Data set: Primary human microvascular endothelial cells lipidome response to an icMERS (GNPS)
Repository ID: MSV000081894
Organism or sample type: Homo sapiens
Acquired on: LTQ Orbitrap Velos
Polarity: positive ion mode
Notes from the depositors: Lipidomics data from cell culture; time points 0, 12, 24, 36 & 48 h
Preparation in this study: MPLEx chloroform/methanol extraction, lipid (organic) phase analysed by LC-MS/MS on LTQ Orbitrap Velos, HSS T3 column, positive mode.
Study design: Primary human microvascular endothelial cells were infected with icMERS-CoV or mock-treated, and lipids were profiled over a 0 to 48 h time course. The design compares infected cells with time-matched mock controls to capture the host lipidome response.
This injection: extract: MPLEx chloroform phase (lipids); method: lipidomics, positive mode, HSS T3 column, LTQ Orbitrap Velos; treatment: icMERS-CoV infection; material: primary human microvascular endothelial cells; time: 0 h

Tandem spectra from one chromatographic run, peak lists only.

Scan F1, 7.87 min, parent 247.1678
# MZ | Abund
109.1472 | 13
124.1316 | 13
125.1184 | 79
135.0927 | 58
147.1079 | 19
149.0427 | 116
151.1162 | 21
161.1086 | 15
163.0875 | 61
165.1177 | 14
173.1410 | 41
175.1703 | 46
177.0879 | 325
179.2066 | 11
187.1662 | 42
189.1336 | 180
191.0597 | 652
201.1486 | 182
203.1271 | 87
205.1814 | 46
215.1691 | 12
219.2180 | 155
229.1366 | 999

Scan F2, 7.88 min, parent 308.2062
# MZ | Abund
123.1613 | 18
138.1813 | 15
140.1082 | 59
151.1764 | 19
167.1130 | 13
170.1379 | 18
174.2145 | 15
182.1918 | 17
207.1760 | 999
208.2256 | 28
222.2017 | 22
224.1881 | 426
225.1503 | 157
234.2119 | 30
235.1953 | 17
236.2234 | 17
248.3062 | 18
250.1569 | 21
252.1339 | 49
262.1363 | 37
263.1929 | 31
264.2790 | 17
266.3203 | 14
272.3313 | 46
273.2659 | 18
280.2688 | 33
290.2237 | 369
291.2141 | 307

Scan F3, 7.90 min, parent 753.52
# MZ | Abund
376.2895 | 618
377.2927 | 999
378.2893 | 648
624.5523 | 16
692.5510 | 16
693.5759 | 71
735.6553 | 52
736.6310 | 577

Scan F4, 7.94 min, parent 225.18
# MZ | Abund
57.0581 | 27
95.1176 | 46
109.1353 | 149
113.1376 | 37
121.0656 | 28
123.1182 | 203
133.0891 | 17
137.1086 | 114
139.1385 | 16
155.1079 | 200
167.1725 | 331
169.1367 | 132
179.1996 | 348
181.1655 | 27
183.2295 | 66
189.1838 | 183
193.2049 | 19
197.1398 | 190
207.1810 | 999
208.1425 | 26

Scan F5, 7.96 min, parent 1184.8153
# MZ | Abund
456.0912 | 121
530.1584 | 200
599.1653 | 69
613.4280 | 54
703.3619 | 80
793.6168 | 154
796.7335 | 40
850.7616 | 119
878.5852 | 141
880.7361 | 327
888.5561 | 48
898.6749 | 168
920.3091 | 62
1076.1029 | 151
1102.8484 | 85
1124.8534 | 81
1148.8760 | 184
1153.3704 | 98
1155.1014 | 194
1166.5033 | 239
1167.8025 | 999
1168.5206 | 80
1175.5900 | 193

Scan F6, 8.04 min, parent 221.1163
# MZ | Abund
99.0434 | 6
125.0592 | 7
133.1008 | 6
135.0800 | 7
137.0593 | 46
147.0801 | 20
149.0592 | 9
149.0952 | 8
151.0749 | 25
151.1115 | 9
161.0957 | 10
163.1112 | 5
165.0540 | 263
165.0908 | 20
175.1111 | 20
179.1060 | 135
193.1217 | 97
203.1060 | 27
203.1420 | 11
203.1783 | 6
221.1166 | 999

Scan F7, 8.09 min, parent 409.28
# MZ | Abund
123.1568 | 86
140.1732 | 47
195.2032 | 49
210.2142 | 90
237.1740 | 47
255.1746 | 58
277.2142 | 56
293.1494 | 65
294.9420 | 62
307.2295 | 78
308.3351 | 47
309.2704 | 88
321.2404 | 104
327.3398 | 54
335.2721 | 74
336.1963 | 68
337.3220 | 56
349.3104 | 211
350.7346 | 56
351.4021 | 144
353.2964 | 49
363.3814 | 101
373.2944 | 110
377.3281 | 58
390.6803 | 159
391.3273 | 999
392.2941 | 335
394.3893 | 86

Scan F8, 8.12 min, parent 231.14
# MZ | Abund
57.0772 | 14
105.1167 | 16
109.1123 | 486
111.1484 | 12
113.1425 | 17
119.1355 | 11
123.1582 | 152
129.1094 | 10
135.0874 | 344
139.0934 | 15
145.1042 | 30
149.0827 | 271
153.1774 | 51
157.1453 | 48
161.1273 | 248
171.1878 | 96
173.1935 | 139
175.1228 | 999
179.0979 | 16
185.1918 | 81
189.2222 | 387
192.9858 | 13
195.1614 | 43
201.0958 | 10
203.1931 | 822
213.1590 | 382
214.1518 | 44

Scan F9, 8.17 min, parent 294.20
# MZ | Abund
195.1685 | 14
203.1648 | 11
209.1366 | 51
210.1832 | 98
211.1319 | 22
221.1375 | 711
238.1342 | 16
276.3221 | 153
277.1601 | 999

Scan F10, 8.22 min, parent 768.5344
# MZ | Abund
305.3754 | 22
376.3525 | 794
393.1957 | 983
394.3535 | 68
395.4833 | 17
467.4318 | 33
523.6931 | 62
697.5744 | 15
733.6331 | 83
749.5613 | 28
750.5675 | 53
751.6729 | 999

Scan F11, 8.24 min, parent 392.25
# MZ | Abund
207.1119 | 21
290.1840 | 18
307.1837 | 17
308.1957 | 999
374.2424 | 471
392.2529 | 485

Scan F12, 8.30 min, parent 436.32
# MZ | Abund
97.1006 | 38
182.1173 | 22
209.1373 | 28
246.2532 | 19
248.2997 | 148
304.3659 | 21
318.1450 | 35
324.2752 | 23
324.9093 | 23
334.3740 | 34
335.2782 | 71
352.3007 | 54
353.2425 | 24
361.2923 | 21
365.3088 | 27
374.3063 | 21
376.3333 | 285
377.3075 | 999
378.2775 | 223
379.3025 | 20
387.2917 | 36
389.4769 | 21
391.2997 | 157
400.3326 | 64
401.1664 | 27
418.3805 | 374
419.3675 | 182
427.8941 | 45

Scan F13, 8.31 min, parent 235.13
# MZ | Abund
97.0978 | 88
111.1237 | 29
113.0310 | 80
121.1184 | 12
123.1572 | 28
135.1057 | 91
137.1005 | 60
139.0569 | 20
147.1362 | 20
149.0743 | 52
151.0672 | 112
161.1617 | 40
163.1862 | 28
165.0676 | 211
167.0657 | 45
175.1114 | 82
177.2061 | 36
179.0959 | 299
189.1461 | 121
191.1252 | 22
193.1882 | 68
207.2004 | 65
217.1369 | 999

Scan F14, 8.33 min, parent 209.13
# MZ | Abund
57.0351 | 220
109.1293 | 73
123.1216 | 135
125.1338 | 80
126.0965 | 266
135.1353 | 96
137.1581 | 44
139.1610 | 106
149.0530 | 285
151.1338 | 98
153.1230 | 271
165.1926 | 131
167.1564 | 218
181.1526 | 94
191.1574 | 999
192.1701 | 11

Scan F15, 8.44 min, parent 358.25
# MZ | Abund
191.0891 | 102
302.1933 | 999
303.2060 | 12
313.2071 | 21
340.1964 | 27
341.2286 | 33

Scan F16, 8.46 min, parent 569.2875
# MZ | Abund
135.0593 | 515
149.1369 | 29
159.1793 | 60
173.0949 | 106
175.0958 | 35
191.0824 | 39
265.1358 | 233
267.2114 | 24
283.1275 | 124
285.1363 | 941
286.1778 | 54
307.2226 | 40
325.1830 | 999
326.2814 | 42
327.2513 | 348
437.3072 | 28
439.3411 | 28
457.3400 | 117
475.3303 | 32
481.3529 | 25
509.4489 | 87
511.2788 | 54
523.4498 | 30
531.3074 | 27
539.4206 | 29
551.3883 | 211
552.4159 | 151
560.4340 | 71

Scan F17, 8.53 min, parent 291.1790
# MZ | Abund
123.1208 | 41
135.1759 | 16
141.0588 | 21
147.1656 | 15
149.0791 | 137
163.2077 | 29
169.1307 | 165
177.2153 | 29
179.0526 | 268
193.2190 | 23
203.2457 | 39
207.0800 | 42
209.2620 | 21
215.1851 | 22
217.1559 | 40
219.2719 | 14
221.2575 | 169
231.2773 | 64
233.2027 | 67
235.0704 | 999
245.2945 | 84
247.2674 | 27
249.2309 | 47
255.2762 | 46
259.2431 | 14
263.1862 | 77
273.2203 | 512
274.2554 | 31

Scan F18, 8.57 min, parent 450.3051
# MZ | Abund
125.1312 | 14
292.3470 | 15
315.2568 | 11
320.2373 | 11
348.3748 | 14
349.7736 | 11
376.3023 | 78
377.2943 | 66
387.2907 | 25
390.4505 | 17
391.4500 | 26
392.3256 | 999
393.6877 | 15
404.7007 | 20
405.4041 | 25
414.5029 | 11
415.3984 | 24
431.3541 | 25
432.3253 | 141
433.3173 | 280
441.8897 | 12

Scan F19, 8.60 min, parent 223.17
# MZ | Abund
85.1189 | 21
109.1367 | 57
125.1355 | 24
127.1614 | 42
135.1494 | 38
139.1642 | 148
147.1922 | 120
149.1230 | 88
151.1867 | 30
153.1712 | 134
155.1719 | 13
161.1706 | 25
163.1595 | 87
165.0796 | 210
166.1157 | 54
167.1862 | 260
177.1674 | 158
179.1989 | 54
181.1381 | 79
187.1945 | 109
191.2186 | 28
194.2066 | 10
195.2278 | 71
204.1483 | 37
205.1716 | 999

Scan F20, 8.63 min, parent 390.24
# MZ | Abund
223.1077 | 41
306.2102 | 999
307.1534 | 158
362.2160 | 55
372.2771 | 42

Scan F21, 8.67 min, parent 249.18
# MZ | Abund
109.1154 | 62
111.1079 | 25
121.1543 | 20
123.1260 | 23
127.0577 | 584
133.1556 | 25
135.0817 | 117
137.1513 | 23
149.0925 | 156
151.1755 | 48
161.1233 | 117
163.1850 | 46
165.1470 | 30
167.1736 | 26
173.1034 | 15
175.1360 | 163
176.1470 | 107
179.0953 | 138
189.2312 | 91
191.1426 | 64
193.1199 | 130
203.1847 | 82
205.2423 | 28
207.1190 | 62
213.1537 | 20
217.0869 | 59
221.1394 | 49
231.1824 | 999

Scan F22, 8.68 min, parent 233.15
# MZ | Abund
70.9648 | 15
109.1440 | 50
119.1463 | 22
133.1365 | 24
135.0922 | 662
137.1580 | 55
147.1326 | 21
149.0984 | 468
151.1078 | 36
159.1707 | 50
161.2041 | 69
163.1873 | 505
165.1981 | 19
167.2108 | 68
171.1476 | 15
173.1456 | 60
175.1806 | 126
176.2040 | 16
187.1587 | 117
189.2135 | 82
191.1579 | 224
203.0352 | 12
205.1794 | 319
215.1620 | 999
216.0760 | 16
218.1779 | 15

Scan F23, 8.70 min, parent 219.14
# MZ | Abund
57.0679 | 16
71.0888 | 22
99.1278 | 27
113.0603 | 12
121.1212 | 65
123.1186 | 87
125.1029 | 32
131.0394 | 19
135.1301 | 275
145.1266 | 270
147.1797 | 39
151.1357 | 71
161.1405 | 219
163.1307 | 459
165.1405 | 24
173.0937 | 129
175.1085 | 150
177.1279 | 200
177.9371 | 34
191.1783 | 258
201.1458 | 999
202.2524 | 16

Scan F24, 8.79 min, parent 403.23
# MZ | Abund
133.1350 | 12
165.1201 | 19
177.0531 | 14
209.1047 | 31
213.1344 | 14
237.2274 | 11
251.2559 | 40
269.1164 | 25
271.1997 | 11
273.0725 | 52
301.2590 | 14
303.2576 | 14
315.3314 | 17
329.1346 | 999
333.2082 | 107
343.2631 | 21
344.2377 | 14
345.2170 | 14
357.2261 | 12
359.3635 | 18
361.1942 | 80
367.3548 | 19
368.2828 | 10
371.3048 | 13
373.3562 | 33
375.2208 | 10
385.2212 | 175
386.1910 | 71

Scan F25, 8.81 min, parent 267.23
# MZ | Abund
99.0305 | 87
113.1210 | 21
119.0604 | 24
121.0759 | 18
123.1193 | 61
125.1253 | 24
135.1654 | 20
139.0529 | 19
147.1793 | 19
149.0786 | 20
155.0585 | 196
165.1845 | 32
169.1266 | 28
177.0919 | 51
183.1965 | 19
189.2054 | 26
191.1880 | 37
193.1515 | 29
195.1816 | 21
207.2418 | 32
209.1947 | 86
211.0725 | 999
221.2229 | 40
225.1903 | 39
231.1810 | 302
235.1099 | 44
249.1727 | 513
250.2289 | 19

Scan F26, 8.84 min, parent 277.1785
# MZ | Abund
93.0694 | 15
95.0850 | 12
109.1007 | 102
127.1113 | 11
135.0802 | 25
137.0591 | 18
137.0958 | 32
149.0593 | 147
155.1061 | 49
163.0748 | 12
165.0541 | 166
165.0907 | 23
175.1116 | 16
189.1264 | 20
191.1059 | 11
193.0491 | 13
193.1217 | 55
203.1062 | 13
215.1424 | 22
217.1580 | 43
219.1378 | 18
221.1166 | 999
231.1731 | 12
233.1893 | 23
249.1834 | 14
259.1685 | 62
277.1789 | 968

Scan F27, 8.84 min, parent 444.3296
# MZ | Abund
93.0694 | 11
121.0644 | 325
133.0855 | 501
147.0802 | 65
149.0955 | 16
163.1116 | 10
165.0906 | 520
167.1064 | 11
177.1118 | 106
191.1059 | 17
209.1166 | 236
221.1361 | 11
227.1270 | 69
233.1893 | 185
253.1440 | 17
271.1533 | 63
277.2155 | 313
315.1792 | 999
321.2407 | 30
427.3042 | 94

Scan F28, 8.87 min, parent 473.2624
# MZ | Abund
133.1371 | 23
265.1043 | 35
277.2686 | 31
278.2106 | 48
279.2417 | 39
280.9633 | 37
283.1618 | 59
315.1872 | 190
316.2952 | 43
353.0348 | 23
359.2560 | 104
360.2170 | 306
361.2071 | 166
371.2553 | 35
372.3147 | 25
387.3576 | 30
408.7841 | 136
413.3654 | 28
415.2534 | 41
417.3406 | 137
427.3202 | 472
428.3238 | 214
429.3572 | 33
454.3391 | 26
455.3204 | 150
456.2495 | 104
464.7526 | 999
465.4218 | 49

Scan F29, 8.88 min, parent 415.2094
# MZ | Abund
91.1003 | 38
97.0401 | 12
119.0717 | 999
127.0097 | 60
133.0370 | 56
145.1056 | 12
151.0916 | 17
217.2199 | 13
247.1650 | 24
259.1879 | 18
277.1260 | 58
279.1494 | 26
295.1151 | 210
299.2378 | 20
355.3351 | 11
369.2473 | 13
397.3054 | 60
398.2883 | 14

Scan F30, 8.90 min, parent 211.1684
# MZ | Abund
95.0487 | 9
95.0850 | 96
97.1006 | 47
99.0798 | 5
109.0644 | 27
109.1008 | 138
111.1164 | 17
113.0592 | 17
115.0745 | 5
123.0800 | 93
123.1165 | 81
127.0750 | 117
129.0909 | 5
137.0958 | 39
137.1320 | 8
141.0907 | 79
147.1161 | 6
151.1113 | 28
151.1478 | 11
155.1063 | 30
165.1633 | 172
175.1478 | 8
193.1221 | 11
193.1583 | 29
193.1780 | 6
211.1688 | 999

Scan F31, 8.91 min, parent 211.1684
# MZ | Abund
56.9749 | 20
83.0848 | 95
99.1360 | 20
105.0578 | 18
109.1076 | 220
111.1095 | 54
113.0852 | 18
123.0900 | 212
125.1117 | 12
127.0975 | 168
133.1214 | 12
137.1504 | 90
141.0865 | 193
143.1431 | 16
147.1807 | 31
149.1841 | 13
151.1350 | 63
153.1332 | 13
155.0738 | 128
165.1930 | 999
169.1683 | 21
175.2217 | 60
176.2058 | 22
183.1814 | 16
193.1171 | 429

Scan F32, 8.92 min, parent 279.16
# MZ | Abund
109.1031 | 22
121.1528 | 15
137.1511 | 36
139.1322 | 31
149.0375 | 258
155.1763 | 16
157.1549 | 22
167.1660 | 24
173.1751 | 19
177.1797 | 30
181.1465 | 24
187.2138 | 14
191.2030 | 15
193.1490 | 17
195.1492 | 43
203.2272 | 44
205.0609 | 999
209.2473 | 20
219.1553 | 81
221.1237 | 68
222.0788 | 15
223.1395 | 90
233.2029 | 70
237.2614 | 35
243.2274 | 102
247.1656 | 17
251.2511 | 18
261.2045 | 653

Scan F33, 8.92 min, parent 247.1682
# MZ | Abund
97.1008 | 16
107.0486 | 11
125.0958 | 43
135.0802 | 52
147.0800 | 18
149.0593 | 90
149.0956 | 48
159.0801 | 19
161.0954 | 17
163.0748 | 40
163.1114 | 87
173.0958 | 46
175.1114 | 37
177.0905 | 245
177.1263 | 11
187.1113 | 29
189.1270 | 37
191.1062 | 433
191.1388 | 10
191.1446 | 10
201.1269 | 133
203.1426 | 35
205.1220 | 14
219.1374 | 50
219.1738 | 18
229.1214 | 14
229.1581 | 141
247.1685 | 999

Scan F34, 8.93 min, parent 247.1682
# MZ | Abund
124.1021 | 14
125.1333 | 59
151.1545 | 15
163.1660 | 65
165.1840 | 11
173.1908 | 30
175.1564 | 51
177.1553 | 306
187.2207 | 31
189.2383 | 113
191.1544 | 999
201.1617 | 159
203.1833 | 64
205.1490 | 30
219.1756 | 159
229.1679 | 750

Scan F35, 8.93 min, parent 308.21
# MZ | Abund
102.0908 | 58
109.1001 | 11
123.0549 | 18
140.1430 | 12
207.1122 | 999
224.1387 | 612
225.1225 | 38
290.1863 | 59
291.1698 | 37

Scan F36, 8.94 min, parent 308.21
# MZ | Abund
102.1412 | 18
196.1387 | 10
207.0914 | 999
208.1559 | 12
222.2357 | 12
224.1381 | 430
225.0805 | 135
225.9996 | 11
250.2660 | 25
252.3047 | 26
253.2549 | 13
262.3315 | 14
266.2191 | 14
272.2050 | 26
276.0798 | 18
280.1996 | 16
290.2404 | 253
291.1894 | 326

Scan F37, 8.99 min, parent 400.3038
# MZ | Abund
98.9838 | 194
101.0953 | 201
104.0672 | 57
109.0670 | 60
121.0641 | 96
128.0818 | 50
129.8435 | 55
140.1411 | 52
143.0097 | 315
165.0906 | 74
175.9903 | 68
193.1770 | 58
199.0725 | 999
200.0758 | 583
271.1533 | 279
274.1860 | 60
287.1372 | 71
299.1618 | 158
300.1623 | 227
316.1969 | 82
345.0798 | 64
370.6990 | 59

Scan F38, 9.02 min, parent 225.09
# MZ | Abund
105.0328 | 39
109.1007 | 13
123.1165 | 15
127.0748 | 10
165.0694 | 201
179.1790 | 13
193.0642 | 10
197.0956 | 999
207.1738 | 11
225.0904 | 925

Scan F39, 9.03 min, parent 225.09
# MZ | Abund
99.1112 | 36
111.1207 | 54
113.1110 | 45
115.1073 | 11
123.0927 | 199
133.1521 | 14
137.1837 | 148
139.1361 | 22
141.1186 | 109
151.1126 | 99
155.1052 | 130
165.1244 | 240
167.1828 | 158
169.1171 | 110
179.2017 | 315
181.1967 | 12
183.1913 | 48
189.1749 | 171
193.1031 | 28
197.1021 | 570
207.1664 | 999
208.1910 | 16

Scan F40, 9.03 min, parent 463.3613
# MZ | Abund
91.0539 | 51
97.0636 | 30
123.0816 | 19
147.1156 | 21
149.0594 | 29
155.0314 | 18
159.0748 | 20
193.1195 | 22
333.2290 | 21
376.2582 | 666
407.0993 | 36
418.3041 | 56
446.1772 | 999

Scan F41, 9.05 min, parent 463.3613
# MZ | Abund
123.0951 | 24
309.1616 | 28
341.2187 | 20
351.2150 | 20
355.2311 | 22
362.2527 | 18
363.3529 | 20
375.4398 | 18
376.2503 | 626
387.3562 | 25
389.0166 | 21
390.3278 | 54
391.2780 | 17
400.2508 | 17
403.3125 | 46
405.3088 | 100
406.3948 | 20
407.1579 | 120
417.4176 | 36
418.2611 | 58
419.2252 | 24
427.2928 | 35
428.1796 | 17
433.3053 | 19
435.2071 | 19
445.2546 | 362
446.2194 | 999
454.8577 | 43

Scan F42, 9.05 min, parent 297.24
# MZ | Abund
95.0851 | 50
99.0912 | 201
109.1007 | 193
111.1164 | 33
121.1006 | 37
123.1165 | 131
135.1165 | 39
137.0956 | 67
137.1323 | 44
139.1112 | 61
140.1430 | 262
147.0801 | 75
149.1319 | 116
151.1474 | 50
155.1065 | 46
155.1536 | 47
165.1634 | 55
175.0749 | 213
177.0906 | 38
195.1377 | 37
203.1791 | 53
233.2256 | 148
243.2098 | 82
251.2364 | 161
261.2203 | 135
279.1373 | 36
279.2309 | 999
297.2397 | 160

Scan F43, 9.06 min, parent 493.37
# MZ | Abund
102.1272 | 999

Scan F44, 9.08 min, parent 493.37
# MZ | Abund
102.1047 | 924
135.0956 | 37
239.0149 | 33
249.2156 | 32
361.3135 | 33
363.2491 | 29
374.3303 | 35
375.2973 | 54
380.3651 | 40
381.2760 | 50
392.2396 | 999
405.3447 | 44
406.3819 | 29
417.2971 | 34
430.3671 | 25
433.2740 | 113
434.6590 | 38
435.3696 | 119
436.7728 | 27
437.4539 | 26
447.3425 | 81
448.2104 | 200
449.2056 | 28
457.4638 | 31
465.2954 | 31
475.2816 | 530
476.2559 | 329
484.7770 | 179

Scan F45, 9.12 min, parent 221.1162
# MZ | Abund
125.0595 | 7
133.0647 | 7
133.1008 | 6
135.0799 | 11
137.0594 | 44
147.0801 | 20
149.0957 | 6
151.0750 | 22
151.1113 | 11
161.0958 | 12
165.0541 | 263
165.0907 | 18
175.1113 | 24
179.1062 | 126
193.1218 | 103
203.1062 | 19
203.1425 | 19
221.1167 | 999

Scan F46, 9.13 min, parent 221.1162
# MZ | Abund
99.1256 | 16
133.1322 | 14
137.1458 | 18
161.1991 | 17
165.0590 | 999
175.2210 | 25
177.0980 | 20
179.1290 | 113
193.1619 | 87
203.1603 | 332

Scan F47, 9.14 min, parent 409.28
# MZ | Abund
140.1524 | 31
231.2404 | 24
253.2928 | 20
271.1638 | 21
279.2891 | 29
287.1268 | 33
291.3351 | 23
292.2813 | 22
296.2838 | 22
307.2316 | 21
309.1456 | 61
311.3306 | 23
321.3294 | 20
326.2300 | 78
327.1808 | 322
333.2427 | 23
335.4050 | 22
336.1640 | 295
349.3008 | 77
351.4006 | 46
353.3553 | 21
363.3340 | 42
373.3981 | 43
374.3601 | 57
391.2899 | 683
392.2627 | 999
393.0839 | 26
394.2711 | 332

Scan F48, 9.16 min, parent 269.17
# MZ | Abund
95.1284 | 46
99.0545 | 30
109.1282 | 202
121.0923 | 18
123.1197 | 205
127.1193 | 218
135.0728 | 88
137.1284 | 157
139.1279 | 17
149.1825 | 52
151.1765 | 46
167.1695 | 29
177.1458 | 54
181.0822 | 21
185.0558 | 19
191.1875 | 78
193.1884 | 128
195.1096 | 999
209.1147 | 37
211.2083 | 23
213.1449 | 72
219.1218 | 26
223.1860 | 108
225.1708 | 40
227.2113 | 21
233.2381 | 614
237.1476 | 414
251.2033 | 726

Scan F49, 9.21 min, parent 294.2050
# MZ | Abund
221.1135 | 818
238.2075 | 28
276.3059 | 139
277.1682 | 999

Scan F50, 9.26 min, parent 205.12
# MZ | Abund
83.0764 | 38
97.1203 | 35
109.0988 | 337
110.9598 | 19
121.1388 | 255
133.0070 | 11
135.0843 | 812
137.0916 | 15
145.1507 | 59
147.1311 | 119
149.1539 | 999
159.1543 | 90
163.1114 | 654
164.1246 | 19
175.1778 | 50
176.1426 | 20
177.2067 | 526
187.1756 | 667

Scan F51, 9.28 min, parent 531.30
# MZ | Abund
390.3550 | 10
471.3746 | 140
484.0424 | 11
511.4449 | 15
513.7409 | 121
514.3951 | 999
515.0040 | 27
